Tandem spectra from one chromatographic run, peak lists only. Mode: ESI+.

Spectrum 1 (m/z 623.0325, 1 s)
-----
185.9523, 13;
249.9930, 11;
288.9926, 16;
291.9536, 10;
292.9258, 24;
353.9576, 10;
354.9307, 10;
413.9878, 8;
415.9632, 11;
457.9870, 10;
475.9966, 21;
477.9961, 9;
540.0060, 34;
540.9952, 11;
558.0151, 30;
559.0205, 12;
623.0317, 100
-----

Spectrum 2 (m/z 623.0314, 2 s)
-----
190.9834, 18;
191.9527, 16;
289.9431, 26;
333.9431, 16;
373.9718, 19;
386.8627, 18;
393.9684, 21;
413.9813, 24;
414.9583, 19;
415.9649, 33;
475.9910, 31;
477.9933, 36;
478.9680, 19;
479.0002, 16;
540.0112, 62;
541.0056, 43;
558.0151, 23;
623.0333, 100
-----

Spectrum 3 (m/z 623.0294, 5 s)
-----
163.9498, 21;
186.9629, 18;
289.9418, 18;
308.9944, 20;
352.9375, 26;
393.9749, 24;
394.9630, 18;
413.9781, 32;
415.9709, 40;
455.9795, 25;
475.9924, 34;
477.9865, 75;
493.9971, 20;
514.1733, 21;
540.0075, 100;
541.0098, 32;
558.0214, 45;
623.0320, 76
-----

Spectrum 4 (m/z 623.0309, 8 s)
-----
311.9583, 13;
329.9642, 25;
331.9512, 13;
351.9559, 17;
353.9506, 11;
393.9662, 18;
395.9660, 13;
413.9770, 15;
416.9494, 23;
455.9795, 24;
475.9895, 13;
477.9891, 41;
482.7906, 14;
540.0074, 100;
540.0800, 12;
541.0129, 23;
558.0144, 34;
623.0274, 64
-----

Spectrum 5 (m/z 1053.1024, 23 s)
-----
132.1033, 5;
136.0628, 11;
922.0077, 100;
923.0069, 18;
924.0085, 7
-----

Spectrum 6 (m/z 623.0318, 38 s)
-----
112.0480, 22;
125.9930, 32;
136.0575, 20;
271.9269, 23;
290.9320, 18;
333.9381, 20;
387.9503, 22;
414.0516, 20;
455.9895, 39;
457.9859, 19;
461.8482, 20;
475.9998, 19;
486.5806, 22;
539.7664, 20;
540.0009, 77;
541.0128, 27;
558.0228, 21;
623.0309, 100
-----

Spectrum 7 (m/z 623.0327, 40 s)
-----
136.0923, 27;
152.0778, 23;
247.9324, 23;
259.0787, 24;
329.9561, 23;
353.9522, 16;
393.9713, 33;
413.9830, 28;
415.9760, 19;
454.0298, 23;
456.0122, 27;
457.9810, 18;
475.9880, 38;
477.9925, 41;
540.0043, 60;
540.9974, 31;
558.0158, 36;
623.0305, 100
-----

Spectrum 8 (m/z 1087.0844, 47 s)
-----
120.0820, 6;
166.0865, 27;
184.0992, 4;
306.0559, 7;
921.7825, 5;
922.0121, 100;
923.0138, 25;
924.0483, 5;
925.0142, 6
-----

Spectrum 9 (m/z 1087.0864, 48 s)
-----
120.0800, 6;
166.0869, 23;
167.0826, 4;
922.0111, 100;
923.0130, 38;
924.0302, 9
-----

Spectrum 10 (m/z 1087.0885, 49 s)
-----
166.0858, 25;
167.0836, 6;
922.0093, 100;
923.0125, 30;
923.1271, 5
-----

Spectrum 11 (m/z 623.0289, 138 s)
-----
125.9905, 13;
268.9229, 12;
292.0047, 12;
314.9456, 11;
331.9575, 20;
371.9717, 11;
381.8122, 12;
393.9671, 21;
415.9745, 24;
475.9876, 18;
476.0145, 11;
477.9802, 22;
478.9962, 13;
511.5400, 12;
519.9954, 13;
540.0098, 57;
558.0150, 34;
623.0342, 100
-----

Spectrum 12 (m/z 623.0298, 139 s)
-----
105.9855, 18;
159.0918, 16;
287.9507, 16;
288.9690, 15;
373.9618, 23;
393.9742, 23;
395.9643, 22;
413.9743, 30;
415.9717, 17;
455.9877, 24;
476.0000, 52;
477.9872, 30;
478.9758, 19;
540.0025, 100;
541.0141, 15;
558.0145, 39;
559.0163, 17;
623.0312, 83
-----

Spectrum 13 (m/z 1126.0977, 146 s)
-----
160.0713, 9;
186.0951, 16;
188.0722, 76;
189.0772, 12;
200.1002, 9;
202.0909, 11;
203.1033, 9;
205.0969, 100;
205.1376, 17;
206.0992, 18;
206.1430, 10;
227.0814, 9;
243.0459, 12;
416.7745, 10;
543.0461, 10;
921.9944, 23;
1023.5127, 9;
1121.0879, 9
-----

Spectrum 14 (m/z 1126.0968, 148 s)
-----
164.2097, 8;
188.0698, 80;
189.0758, 19;
202.0564, 9;
202.0875, 8;
203.0834, 10;
205.0972, 100;
205.1315, 10;
206.1037, 14;
227.0784, 9;
243.0830, 8;
249.0668, 7;
494.4746, 7;
699.5529, 11;
812.7537, 9;
922.0173, 17;
923.0082, 9;
1117.0911, 8
-----

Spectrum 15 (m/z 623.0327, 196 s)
-----
129.1001, 60;
187.0670, 35;
188.0907, 40;
215.1203, 36;
221.1298, 47;
270.0029, 35;
272.1368, 36;
413.9702, 49;
414.9785, 37;
415.9693, 35;
477.9830, 56;
529.6404, 36;
540.0100, 97;
541.0137, 45;
558.0219, 94;
619.2903, 36;
620.3691, 35;
623.0300, 100
-----

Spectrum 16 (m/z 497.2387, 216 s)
-----
86.0973, 17;
129.1042, 14;
136.0761, 23;
139.0862, 15;
207.1137, 29;
211.1070, 14;
229.1227, 17;
235.1088, 21;
244.1191, 14;
263.1349, 100;
264.1427, 15;
265.1191, 14;
282.1801, 15;
291.1187, 15;
306.0489, 16;
323.1580, 15;
349.1386, 15;
440.2056, 15
-----

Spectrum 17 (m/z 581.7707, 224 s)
-----
110.0722, 13;
129.1023, 14;
173.0891, 14;
189.0859, 21;
189.1169, 15;
203.1026, 100;
204.1046, 14;
238.1586, 13;
261.1594, 13;
301.0928, 14;
311.2138, 14;
313.6698, 18;
317.1082, 14;
441.2072, 14;
479.7426, 14;
482.1882, 13;
532.2670, 19;
560.3204, 14
-----

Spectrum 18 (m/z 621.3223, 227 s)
-----
175.0483, 35;
189.1254, 35;
264.1168, 40;
284.2040, 44;
286.1392, 53;
320.1201, 42;
371.2896, 47;
377.1345, 35;
399.2117, 43;
405.2136, 56;
406.2187, 46;
433.2087, 59;
434.2145, 39;
460.0260, 41;
518.3147, 39;
540.0063, 67;
546.2899, 39;
621.3175, 100
-----

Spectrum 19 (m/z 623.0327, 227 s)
-----
68.9255, 35;
120.0815, 52;
129.1091, 34;
136.0738, 41;
143.1217, 37;
240.1292, 46;
258.1408, 46;
263.1014, 43;
320.1243, 56;
393.9696, 38;
405.2131, 74;
433.2021, 50;
455.9804, 36;
477.9870, 34;
540.0093, 79;
558.0225, 35;
621.3232, 34;
623.0363, 100
-----

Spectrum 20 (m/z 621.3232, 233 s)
-----
84.0475, 33;
120.0812, 33;
129.1023, 35;
183.1105, 35;
187.1078, 76;
226.1625, 40;
233.1663, 39;
300.0967, 37;
311.6908, 34;
320.1268, 83;
336.9417, 37;
393.9661, 53;
405.2201, 43;
414.1648, 42;
455.9848, 44;
477.9875, 38;
540.0076, 100;
558.0167, 86
-----

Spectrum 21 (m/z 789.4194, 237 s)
-----
86.0642, 22;
187.1111, 21;
286.1373, 30;
360.1548, 31;
399.2271, 34;
428.1789, 44;
446.1882, 21;
488.2149, 44;
499.2509, 27;
527.2469, 23;
530.2654, 26;
545.2594, 27;
601.2947, 23;
602.3027, 25;
631.3505, 24;
658.3380, 30;
715.4130, 22;
789.4197, 100
-----

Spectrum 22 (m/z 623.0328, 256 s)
-----
136.0774, 27;
141.1025, 16;
156.0725, 18;
186.9610, 17;
221.1357, 16;
251.1258, 16;
289.9409, 23;
309.9491, 24;
318.1711, 18;
339.1492, 16;
393.9765, 27;
413.9723, 28;
415.9766, 21;
475.9873, 39;
477.9919, 44;
540.0063, 100;
558.0197, 35;
623.0292, 47
-----

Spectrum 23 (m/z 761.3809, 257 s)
-----
86.0973, 16;
120.0762, 13;
121.0883, 12;
187.0829, 11;
203.1039, 100;
204.1036, 28;
212.1016, 13;
245.1233, 11;
267.1393, 17;
302.1693, 17;
358.0570, 11;
477.3160, 11;
504.8940, 11;
513.3486, 13;
544.2460, 11;
576.2410, 13;
601.3122, 13;
725.3856, 11
-----

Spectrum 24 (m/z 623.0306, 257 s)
-----
84.0858, 29;
110.0997, 27;
130.0685, 28;
205.0995, 27;
253.0952, 27;
297.1562, 26;
331.9503, 26;
336.9416, 26;
340.2482, 27;
353.9950, 30;
393.9670, 46;
394.2044, 28;
413.9764, 42;
457.9842, 30;
475.9784, 39;
477.9881, 41;
540.0074, 78;
623.0351, 100
-----

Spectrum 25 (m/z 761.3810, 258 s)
-----
84.0439, 11;
118.0107, 8;
130.0519, 9;
159.0934, 22;
202.9303, 8;
203.1024, 100;
204.1079, 28;
233.1572, 8;
260.1644, 8;
267.1275, 20;
302.1686, 19;
360.2344, 8;
469.8840, 9;
471.2466, 8;
546.3069, 8;
631.3340, 9;
706.2717, 9;
758.4331, 10
-----

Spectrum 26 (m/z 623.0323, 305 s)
-----
93.0476, 25;
120.0787, 28;
204.9827, 28;
241.1527, 25;
331.9551, 39;
353.9527, 36;
366.1364, 26;
411.9869, 25;
417.9760, 26;
456.9907, 26;
477.9874, 38;
540.0059, 100;
541.0081, 61;
558.0078, 36;
582.8663, 36;
584.8981, 27;
606.1963, 27;
623.0362, 67
-----

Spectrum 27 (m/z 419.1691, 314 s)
-----
91.0546, 14;
119.0483, 100;
120.0536, 8;
121.0575, 10;
131.0008, 12;
137.0539, 8;
152.1095, 9;
155.0929, 11;
202.1011, 9;
212.7737, 8;
232.9476, 8;
238.0112, 10;
260.9889, 9;
295.1889, 12;
298.8615, 9;
306.9499, 8;
365.2923, 8;
372.2166, 9
-----

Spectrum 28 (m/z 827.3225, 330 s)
-----
119.0472, 9;
149.0191, 9;
172.1256, 10;
184.0746, 10;
229.1616, 12;
338.1172, 8;
366.2808, 9;
374.7328, 9;
425.1565, 100;
426.1648, 26;
431.1683, 10;
491.0893, 8;
499.3036, 11;
583.1426, 9;
644.0281, 9;
735.1347, 9;
752.3736, 9;
824.3713, 9
-----

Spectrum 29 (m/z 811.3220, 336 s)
-----
184.0693, 13;
238.8523, 13;
304.9751, 13;
355.2490, 15;
403.9290, 13;
409.1617, 100;
409.2583, 11;
410.1665, 49;
411.1639, 27;
425.1484, 42;
425.2751, 17;
426.1497, 32;
427.1313, 16;
427.1782, 11;
428.1454, 12;
552.3307, 12;
595.2975, 14;
641.9518, 11
-----

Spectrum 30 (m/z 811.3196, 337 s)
-----
409.1638, 20;
410.1677, 8;
425.1374, 100;
426.1386, 24;
427.1376, 8
-----

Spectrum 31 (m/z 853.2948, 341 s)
-----
101.0694, 12;
104.1035, 10;
219.0653, 13;
227.1770, 11;
297.1287, 11;
324.1663, 13;
325.1871, 11;
383.1920, 13;
387.1635, 11;
387.2417, 11;
409.1623, 100;
410.1670, 35;
461.0964, 10;
463.0901, 16;
466.7437, 12;
467.1261, 14;
469.1043, 10;
807.9934, 15
-----

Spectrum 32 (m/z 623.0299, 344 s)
-----
200.1055, 27;
225.1083, 23;
266.9833, 24;
290.9252, 28;
311.9468, 25;
329.9540, 26;
354.9305, 23;
393.9630, 34;
409.1031, 23;
409.1614, 96;
411.1884, 27;
415.9732, 26;
477.9836, 33;
540.0096, 96;
541.0255, 46;
558.0082, 44;
621.4070, 60;
623.0287, 100
-----

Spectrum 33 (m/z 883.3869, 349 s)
-----
115.0516, 11;
217.0750, 10;
223.0581, 12;
249.1261, 9;
287.1133, 10;
297.1269, 13;
348.9787, 10;
395.2033, 10;
416.7820, 10;
448.1189, 11;
453.1874, 100;
454.1893, 26;
454.8896, 11;
455.1907, 12;
487.1768, 11;
634.2039, 9;
697.4506, 9;
805.0130, 11
-----

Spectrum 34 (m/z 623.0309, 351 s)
-----
102.0370, 18;
149.0096, 18;
168.0089, 21;
191.9570, 17;
202.0393, 20;
254.9645, 19;
264.2718, 23;
349.9637, 18;
393.9702, 26;
399.0262, 19;
413.9964, 19;
458.0047, 19;
461.4083, 19;
476.0835, 21;
477.9922, 24;
540.0063, 58;
541.0057, 18;
623.0321, 100
-----

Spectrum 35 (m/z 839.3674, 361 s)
-----
185.0037, 13;
231.0585, 16;
298.1577, 12;
327.0108, 12;
336.0990, 13;
344.1387, 15;
389.3062, 11;
392.2218, 12;
395.8283, 12;
398.2166, 16;
409.1773, 20;
425.1472, 13;
439.1386, 16;
453.1894, 100;
454.1889, 25;
455.2038, 14;
475.1862, 11;
627.0411, 11
-----

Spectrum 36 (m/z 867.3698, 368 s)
-----
437.1958, 15;
438.1943, 5;
453.1655, 100;
454.1714, 35;
455.1694, 14
-----

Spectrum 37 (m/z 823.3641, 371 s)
-----
151.0401, 11;
172.9897, 10;
184.0704, 10;
204.0872, 10;
270.1661, 10;
296.8102, 11;
299.9141, 11;
339.6947, 13;
364.1309, 11;
409.1917, 11;
437.1939, 100;
438.2007, 41;
455.1570, 10;
499.2214, 10;
590.1918, 10;
732.9755, 12;
789.0754, 11;
805.1035, 10
-----

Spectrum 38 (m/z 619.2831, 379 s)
-----
109.9809, 30;
136.0784, 38;
263.0550, 36;
283.0175, 29;
297.9724, 32;
337.2691, 52;
337.3213, 61;
353.9690, 30;
354.9570, 34;
361.9911, 30;
439.2260, 54;
455.9828, 37;
458.9966, 31;
473.0567, 31;
475.9930, 39;
477.9929, 46;
540.0062, 100;
558.0123, 75
-----

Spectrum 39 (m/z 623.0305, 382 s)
-----
184.0721, 26;
234.0657, 26;
269.9324, 27;
307.9538, 34;
339.1456, 28;
393.9686, 29;
413.9699, 47;
455.9843, 38;
456.9826, 25;
475.9882, 33;
477.9824, 29;
480.0344, 28;
488.5515, 35;
498.9756, 31;
500.1130, 26;
540.0067, 77;
558.0077, 36;
623.0279, 100
-----

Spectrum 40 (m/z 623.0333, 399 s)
-----
125.9909, 25;
137.0588, 23;
203.0495, 46;
245.9365, 26;
246.8508, 25;
296.1636, 24;
300.1658, 24;
333.9456, 25;
339.2915, 23;
339.2966, 45;
373.8721, 25;
442.2478, 29;
475.9972, 24;
501.1452, 24;
540.0060, 100;
558.0089, 28;
621.3019, 52;
623.0257, 68
-----

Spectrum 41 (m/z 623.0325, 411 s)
-----
80.0559, 44;
185.8810, 39;
187.1460, 30;
290.9257, 30;
310.9897, 32;
329.9582, 30;
342.6950, 34;
351.9527, 32;
396.4657, 30;
413.9746, 46;
414.9505, 31;
450.8886, 32;
477.9849, 62;
522.1830, 35;
540.0054, 67;
558.0042, 45;
621.4238, 42;
623.0332, 100
-----

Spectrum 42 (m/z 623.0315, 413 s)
-----
240.1939, 19;
243.9423, 20;
296.1944, 20;
324.8435, 19;
387.1522, 20;
393.9522, 19;
394.9708, 24;
397.2258, 20;
411.9754, 19;
445.2632, 39;
463.2337, 23;
477.9881, 31;
524.2787, 32;
540.0035, 100;
541.0048, 24;
558.0189, 34;
620.3645, 24;
623.0282, 46
-----

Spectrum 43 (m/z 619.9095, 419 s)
-----
133.0847, 51;
168.0631, 43;
175.0878, 41;
178.1098, 39;
184.7957, 47;
221.1417, 100;
256.2550, 55;
277.2169, 49;
283.0141, 39;
289.2125, 39;
294.2271, 42;
341.3018, 39;
375.3109, 46;
415.2661, 39;
438.2437, 39;
510.4796, 65;
524.3016, 40;
525.4128, 44
-----

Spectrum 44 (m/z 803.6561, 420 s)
-----
105.1098, 9;
153.1831, 13;
184.0720, 100;
185.0739, 15;
186.0816, 11;
283.1530, 9;
302.0769, 10;
344.1722, 11;
377.2004, 10;
432.9956, 9;
441.7213, 9;
445.2731, 10;
533.2748, 9;
544.3301, 8;
593.4859, 10;
662.6149, 9;
764.0778, 8;
803.6664, 9
-----

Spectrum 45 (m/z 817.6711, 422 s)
-----
89.0608, 9;
96.9653, 9;
145.1405, 10;
184.0731, 100;
185.0816, 14;
186.0706, 10;
357.1665, 9;
397.2377, 11;
397.2892, 9;
470.2681, 11;
531.2568, 11;
558.3603, 10;
634.5903, 9;
646.2912, 9;
665.7242, 12;
675.6323, 12;
676.6428, 10;
815.3911, 9
-----

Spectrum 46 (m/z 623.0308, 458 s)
-----
123.9951, 46;
125.9886, 40;
165.1125, 40;
184.0883, 41;
204.0930, 46;
245.9395, 40;
265.2648, 42;
352.3104, 46;
352.9562, 40;
413.9747, 43;
477.9847, 55;
500.6109, 44;
504.9076, 43;
529.0961, 41;
540.0128, 85;
558.0228, 100;
620.3925, 47;
623.0289, 58
-----

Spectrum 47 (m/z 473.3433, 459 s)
-----
112.1090, 13;
143.1619, 15;
144.0862, 8;
154.1192, 10;
167.1442, 15;
243.2843, 10;
295.1652, 10;
317.1683, 9;
363.1870, 14;
380.3916, 5;
393.1000, 11;
399.8207, 8;
405.2006, 14;
471.3200, 13;
471.7085, 10;
473.3409, 100
-----

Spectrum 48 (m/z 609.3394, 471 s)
-----
109.1029, 12;
171.0292, 11;
178.1229, 7;
184.0694, 13;
217.1103, 8;
233.0753, 10;
293.2560, 7;
322.2795, 10;
324.1486, 7;
331.1360, 9;
370.2140, 9;
425.3987, 13;
505.3767, 12;
542.4807, 11;
590.5108, 7;
593.3303, 7;
607.3259, 8;
609.3387, 100
-----

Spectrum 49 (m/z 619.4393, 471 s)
-----
167.9780, 13;
177.0660, 17;
184.0748, 15;
192.1278, 17;
208.0480, 15;
211.1792, 13;
286.3359, 13;
303.0897, 15;
322.2653, 12;
411.3137, 14;
455.9825, 17;
478.9940, 14;
501.3094, 12;
558.0170, 21;
584.4064, 12;
608.4501, 15;
617.4414, 13;
619.4398, 100
-----

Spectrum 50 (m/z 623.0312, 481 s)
-----
125.9907, 38;
178.1334, 35;
184.0691, 34;
243.0983, 31;
255.2279, 32;
260.9473, 34;
265.2031, 32;
267.2660, 35;
282.2755, 30;
283.2729, 35;
350.9757, 37;
353.9510, 30;
455.9836, 39;
477.9864, 56;
540.0094, 100;
571.8028, 30;
614.3873, 32;
623.0286, 92
-----

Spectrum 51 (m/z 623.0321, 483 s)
-----
166.8438, 42;
176.0702, 43;
229.9148, 44;
264.2668, 100;
269.9344, 53;
282.2750, 55;
286.0703, 44;
326.2421, 42;
341.3015, 42;
453.4202, 41;
455.9868, 55;
475.9926, 69;
477.9876, 52;
540.0055, 80;
601.8976, 41;
619.4325, 49;
621.4094, 39;
623.0357, 93
-----

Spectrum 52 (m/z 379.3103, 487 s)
-----
123.1157, 14;
130.0504, 10;
146.1096, 17;
151.1135, 12;
176.0649, 8;
182.0848, 21;
183.0810, 13;
219.0920, 11;
251.0480, 14;
256.1213, 12;
256.2040, 13;
264.2622, 12;
265.2681, 13;
269.1902, 9;
296.1464, 10;
336.2853, 9;
377.2696, 9;
379.3100, 100
-----

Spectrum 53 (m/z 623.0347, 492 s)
-----
102.0672, 44;
125.1356, 31;
211.1187, 31;
214.1623, 34;
264.2714, 71;
287.9530, 29;
333.9529, 31;
335.2801, 36;
351.9563, 29;
379.3344, 30;
394.0272, 29;
404.3292, 36;
415.9685, 49;
477.9856, 100;
517.4966, 35;
540.0034, 68;
541.0211, 34;
623.0345, 97
-----

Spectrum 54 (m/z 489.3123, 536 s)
-----
158.9916, 9;
162.0642, 11;
185.0118, 11;
191.1839, 11;
214.1214, 17;
220.0374, 11;
267.0257, 17;
268.1899, 9;
307.1085, 10;
317.2144, 9;
340.2556, 10;
369.3448, 11;
375.3145, 11;
397.1464, 15;
407.2802, 14;
408.2957, 13;
471.2814, 11;
489.3137, 100
-----

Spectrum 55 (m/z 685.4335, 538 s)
-----
86.0937, 12;
112.1175, 11;
123.0782, 13;
177.0026, 12;
184.0705, 16;
242.2933, 16;
264.2783, 18;
282.1935, 12;
351.2180, 14;
353.2699, 13;
370.2982, 10;
415.2740, 11;
608.4016, 12;
615.5878, 11;
641.5493, 10;
671.3157, 12;
683.5049, 11;
685.4360, 100
-----

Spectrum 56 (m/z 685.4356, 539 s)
-----
161.1141, 14;
184.0709, 15;
194.1196, 13;
275.1554, 12;
280.2634, 13;
338.2273, 14;
353.2588, 13;
371.1785, 12;
399.2646, 14;
414.3389, 13;
465.2250, 13;
481.2198, 13;
496.2690, 13;
628.4208, 15;
665.4566, 12;
683.3959, 13;
683.5121, 21;
685.4315, 100
-----

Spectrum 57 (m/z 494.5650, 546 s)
-----
125.0221, 5;
138.0589, 6;
155.0337, 5;
181.0666, 6;
184.0748, 6;
202.9615, 5;
241.1559, 6;
242.2854, 5;
243.2875, 10;
250.0402, 6;
270.3145, 7;
324.1594, 5;
351.2292, 5;
395.3539, 5;
435.3769, 5;
454.3348, 5;
474.3936, 6;
494.5634, 100
-----

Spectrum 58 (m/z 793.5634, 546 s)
-----
125.0021, 6;
184.0727, 100;
185.0746, 30;
186.0771, 6;
265.2357, 7;
395.2985, 7;
406.3263, 6;
407.3684, 7;
506.2217, 6;
508.5462, 8;
605.5426, 18;
606.5439, 7;
650.5275, 9;
651.6130, 7;
653.5554, 8;
789.6114, 10;
790.5944, 10;
793.5642, 17
-----

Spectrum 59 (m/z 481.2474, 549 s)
-----
90.0634, 17;
163.0424, 14;
215.0532, 11;
240.2893, 13;
254.2812, 15;
261.1433, 12;
275.0828, 14;
293.2389, 16;
296.3310, 13;
405.2167, 12;
420.9319, 14;
425.1867, 12;
434.3488, 14;
451.3737, 14;
463.4687, 12;
464.5177, 12;
479.3899, 17;
481.2503, 100
-----

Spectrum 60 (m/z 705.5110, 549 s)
-----
51.0524, 10;
89.0588, 10;
125.1288, 10;
149.0945, 10;
177.1136, 10;
184.0712, 23;
184.9010, 9;
204.0816, 14;
213.1133, 10;
282.2737, 9;
295.1175, 10;
493.2463, 10;
518.4915, 10;
565.5491, 11;
605.5407, 15;
606.5567, 12;
703.4380, 11;
705.5107, 100
-----

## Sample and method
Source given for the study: Homo sapiens
Acquired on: maXis
Preparation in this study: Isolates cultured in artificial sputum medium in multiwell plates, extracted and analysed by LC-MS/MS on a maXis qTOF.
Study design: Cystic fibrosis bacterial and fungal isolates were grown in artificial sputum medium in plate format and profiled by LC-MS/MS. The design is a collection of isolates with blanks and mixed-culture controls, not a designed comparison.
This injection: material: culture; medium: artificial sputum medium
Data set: CF Strains ASM Media
Keywords: Cystic Fibrosis, isolates, pathogen
